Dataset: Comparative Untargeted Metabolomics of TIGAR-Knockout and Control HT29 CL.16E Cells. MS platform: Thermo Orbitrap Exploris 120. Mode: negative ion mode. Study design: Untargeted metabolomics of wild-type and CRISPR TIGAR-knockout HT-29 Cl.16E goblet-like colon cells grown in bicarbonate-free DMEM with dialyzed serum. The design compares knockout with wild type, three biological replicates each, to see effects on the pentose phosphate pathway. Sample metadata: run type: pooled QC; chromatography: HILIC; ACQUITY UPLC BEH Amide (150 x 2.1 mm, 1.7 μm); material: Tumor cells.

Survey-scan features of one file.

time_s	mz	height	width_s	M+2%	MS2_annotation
216	121.0295	2.3e6	2	-
216	93.0206	1.3e6	3	-
216	112.9856	1.1e6	4	-
216	87.0451	2.7e6	2	19
217	126.0197	1.1e6	3	-	C5H4NO3-
217	145.0255	1.8e6	2	-
217	102.0197	1.4e6	1	-
218	88.0040	1.7e6	2	-
218	114.9363	1.1e6	3	-
218	76.9700	5.8e6	3	-
219	74.0247	3.4e6	1	-
219	94.9806	1.2e7	3	-
219	72.9931	2.5e6	4	-
219	93.0206	1.2e6	2	-
219	146.0458	3.3e7	2	1	C5H8NO4-
219	116.0353	1.0e7	2	-
219	74.0247	5.7e6	2	-
219	120.0316	2.1e6	3	-
219	113.0357	2.1e6	2	-
219	157.0255	1.8e6	2	-
219	104.0353	1.7e6	2	-	C3H6NO3-
219	105.0193	1.5e6	1	-	C3H5O4-
219	98.0247	1.5e6	2	-
219	114.9363	1.3e6	2	-
219	84.0455	1.2e6	2	-
220	135.9451	4.8e6	23	38
220	123.9021	1.7e6	5	52
221	72.9931	2.7e6	2	-
221	134.0472	1.9e6	5	-
221	135.0298	2.0e7	1	-
221	120.0316	2.5e6	2	-
221	93.0206	1.4e6	3	-
222	128.0352	3.1e8	1	1	C5H6NO3-
222	129.0386	2.2e7	3	1
222	89.0244	6.3e6	3	-
222	76.9700	4.7e6	1	-
222	135.0299	6.5e7	2	1
222	75.0088	7.7e6	2	-
222	136.0332	2.8e6	3	-
222	117.0193	2.2e6	2	-	C4H5O4-
